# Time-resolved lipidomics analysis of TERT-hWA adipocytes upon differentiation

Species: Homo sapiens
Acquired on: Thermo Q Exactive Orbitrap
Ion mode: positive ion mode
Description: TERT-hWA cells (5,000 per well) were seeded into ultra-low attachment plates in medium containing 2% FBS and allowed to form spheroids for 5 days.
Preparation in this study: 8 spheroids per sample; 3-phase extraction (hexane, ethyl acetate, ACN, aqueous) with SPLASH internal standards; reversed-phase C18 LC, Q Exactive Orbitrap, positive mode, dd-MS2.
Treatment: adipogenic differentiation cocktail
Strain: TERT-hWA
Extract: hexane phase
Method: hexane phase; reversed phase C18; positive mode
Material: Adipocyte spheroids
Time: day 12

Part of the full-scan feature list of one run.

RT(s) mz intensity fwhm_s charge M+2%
1928 613.1835 8.3e4 717 - -
1928 385.2353 7.2e4 267 - -
1928 335.2561 6.2e4 227 - -
1928 297.1689 5.3e4 116 - -
1928 309.1314 5.0e4 50 - -
1931 410.8568 2.8e5 264 - -
1931 384.2082 9.8e4 650 - -
1931 400.2336 8.3e4 623 - -
1931 495.8346 7.8e4 637 - -
1931 429.2617 7.5e4 602 - -
1931 553.1988 4.6e4 37 - -
1933 441.2983 3.0e5 320 1 -
1933 685.4366 1.9e5 272 - -
1933 302.1965 1.7e5 733 - -
1933 350.9875 1.6e5 604 - -
1933 567.3220 1.5e5 222 - -
1933 682.8069 1.1e5 167 - -
1933 616.8163 9.5e4 196 - -
1933 399.2503 9.3e4 786 - -
1933 313.1621 9.0e4 661 - -
1933 364.2337 4.6e4 21 - -
1936 546.8321 1.8e5 209 - -
1936 283.1520 1.0e5 599 - -
1936 253.1418 8.0e4 607 - -
1936 341.1576 7.7e4 556 - -
1936 283.1156 6.5e4 458 - -
1936 538.8005 6.4e4 219 - -
1936 439.8725 6.4e4 172 - -
1936 437.3463 5.2e4 95 - -
1936 536.8606 5.1e4 29 - -
1936 361.8563 4.5e4 53 - -
1936 339.2889 4.4e4 21 - -
1939 614.8194 1.4e5 177 - -
1939 563.8222 6.9e4 219 - -
1939 752.7913 6.3e4 84 - -
1939 286.2016 5.7e4 121 - -
1939 672.7785 5.0e4 29 - -
1941 478.8446 2.1e5 256 - -
1941 602.8507 9.8e4 209 - -
1941 686.4400 9.6e4 262 - -
1941 538.1452 5.7e4 26 - -
1941 478.9273 5.3e4 18 - -
1944 560.5216 5.4e4 58 - -
1944 284.2221 4.8e4 29 - -
1944 701.2563 4.4e4 16 - -
1946 309.2041 2.8e5 607 - -
1946 534.8634 1.2e5 307 - -
1946 349.0604 1.2e5 230 - -
1946 327.1419 8.6e4 575 - -
1946 352.2337 5.3e4 24 - -
1946 330.1701 4.4e4 21 - -
1949 437.8758 1.8e5 259 - -
1949 348.9906 1.7e5 602 - -
1949 371.8850 6.0e4 227 - -
1949 277.1783 5.6e4 293 - -
1949 454.2935 5.4e4 47 - -
1949 386.9190 4.8e4 18 - -
1952 272.9417 3.9e5 434 - -
1952 393.2982 2.6e5 227 - -
1952 429.2408 2.6e5 238 1 -
1952 311.9294 2.1e5 238 - -
1952 570.4372 1.8e5 225 - -
1952 573.8507 1.1e5 211 - -
1952 286.9076 1.1e5 254 - -
1952 298.3471 1.0e5 717 - -
1952 335.1749 9.0e4 243 - -
1952 641.8385 9.0e4 188 - -
1952 684.8040 7.8e4 121 - -
1952 709.8258 7.0e4 137 - -
1952 476.3076 5.7e4 19 - -
1952 432.2810 5.3e4 16 - -
1954 408.9168 3.9e5 185 1 -
1954 447.9047 3.8e5 122 - -
1954 476.9045 3.7e5 58 - -
1954 379.9170 3.5e5 180 - -
1954 284.9105 3.0e5 288 - -
1954 422.8822 3.0e5 177 - -
1954 515.8925 2.9e5 32 - -
1954 544.8920 2.8e5 82 - -
1954 354.8948 2.7e5 196 - -
1954 490.8700 2.5e5 77 - -
1954 365.1058 2.2e5 13 - -
1954 651.8673 1.8e5 16 - -
1954 626.8451 1.7e5 19 - -
1954 719.8543 1.6e5 13 - -
1954 277.9105 1.6e5 24 - -
1954 281.1735 1.5e5 653 - -
1954 399.3086 1.1e5 50 - -
1954 311.2565 9.0e4 661 - -
1954 313.2358 8.5e4 719 - -
1954 332.3314 8.1e4 87 - -
1954 304.3002 7.9e4 103 - -
1954 269.0746 7.0e4 604 - -
1954 368.4253 6.5e4 32 - -
1954 385.2925 6.0e4 29 - -
1954 429.3195 6.0e4 47 - -
1954 287.1470 5.7e4 16 - -
1954 356.3891 5.2e4 34 - -
1957 600.8831 3.8e5 8 - -
1957 760.8229 3.8e5 13 - -
1957 828.8101 3.1e5 11 - -
1957 765.8374 3.1e5 8 - -
1957 259.1519 3.0e5 95 - -
1957 799.8310 2.9e5 8 1 -
1957 583.8798 2.7e5 34 - -
1957 731.8437 2.6e5 8 - -
1957 697.8499 2.6e5 11 - -
1957 896.7971 2.5e5 13 - -
1957 558.8575 2.3e5 16 - -
1957 612.8794 2.3e5 13 - -
1957 663.8561 2.2e5 8 - -
1957 284.3314 2.2e5 16 - -
1957 901.8120 2.2e5 8 - -
1957 833.8250 2.2e5 8 1 -
1957 257.1362 2.1e5 24 - -
1957 401.2628 2.0e5 8 - -
1957 964.7848 1.8e5 11 - -
1957 680.8669 1.8e5 13 - -
1957 315.1782 1.8e5 37 - -
1957 445.2887 1.8e5 8 - -
1957 867.8182 1.7e5 11 - -
1957 423.2756 1.7e5 8 - -
1957 748.8541 1.7e5 11 - -
1957 969.7991 1.7e5 8 - -
1957 935.8049 1.7e5 8 - -
1957 762.8209 1.6e5 11 - -
1957 694.8327 1.5e5 13 - -
1957 629.8630 1.5e5 13 - -
1957 1037.7859 1.5e5 8 - -
1957 379.2491 1.5e5 8 - -
1957 1032.7717 1.5e5 11 - -
1957 787.8412 1.4e5 11 - -
1957 457.2781 1.4e5 679 - -
1957 413.8853 1.4e5 13 - -
1957 443.3347 1.3e5 16 - -
1957 1003.7922 1.2e5 8 - -
1957 816.8417 1.2e5 11 - -
1957 345.8978 1.2e5 13 - -
1957 481.8734 1.2e5 8 - -
1957 1100.7599 1.2e5 8 - -
1957 301.1623 1.2e5 40 - -
1957 474.9407 1.2e5 11 - -
1957 542.9283 1.1e5 11 - -
1957 923.8154 1.1e5 8 - -
1957 855.8281 1.0e5 11 - -
1957 711.3559 1.0e5 11 - -
1957 359.2408 1.0e5 92 - -
1957 759.8524 1.0e5 8 - -
1957 830.8083 1.0e5 8 - -
1957 406.9529 9.9e4 11 - -
1957 271.1528 9.4e4 391 - -
1957 355.2819 9.4e4 172 - -
1957 261.1312 9.1e4 61 - -
1957 884.8302 8.9e4 8 - -
1957 549.8607 8.4e4 11 - -
1957 420.9687 8.2e4 198 - -
1957 331.2099 8.2e4 13 - -
1957 317.1941 7.4e4 74 - -
1957 991.8007 7.4e4 11 - -
1957 610.9155 7.0e4 11 - -
1957 271.1896 6.9e4 201 - -
1957 952.8208 6.7e4 19 - -
1957 256.0795 6.0e4 40 - -
1957 414.1837 6.0e4 58 - -
1957 966.7842 5.9e4 11 - -
1957 258.1704 5.0e4 58 - -
1960 436.8709 3.7e5 11 - -
1960 737.3597 3.4e5 11 - -
1960 650.8507 3.3e5 11 - -
1960 324.2173 3.3e5 19 - -
1960 718.8383 3.2e5 13 - -
1960 504.8590 2.8e5 11 - -
1960 351.0997 2.8e5 22 - -
1960 270.9779 2.7e5 13 - -
1960 710.8511 2.6e5 8 - -
1960 572.8469 2.3e5 24 - -
1960 640.8342 2.3e5 22 - -
1960 744.8449 2.2e5 11 2 -
1960 778.8388 2.1e5 11 2 -
1960 812.8322 2.0e5 11 2 -
1960 786.8258 2.0e5 14 - -
1960 914.8140 1.9e5 11 - -
1960 317.1152 1.9e5 66 - -
1960 854.8131 1.7e5 14 - -
1960 880.8198 1.7e5 11 2 -
1960 676.8574 1.7e5 8 - -
1960 776.8066 1.6e5 16 - -
1960 739.8351 1.5e5 11 1 -
1960 1016.7944 1.5e5 11 - -
1960 982.8020 1.5e5 11 - -
1960 807.8219 1.4e5 11 - -
1960 264.9285 1.4e5 11 - -
1960 358.2510 1.3e5 11 - -
1960 773.8283 1.1e5 11 - -
1960 1084.7818 8.6e4 11 - -
1960 1017.2983 7.4e4 11 - -
1960 642.8632 6.1e4 11 - -
1960 430.2656 5.4e4 13 - -
1962 846.8262 2.0e5 11 - -
1962 948.8072 1.5e5 11 - -
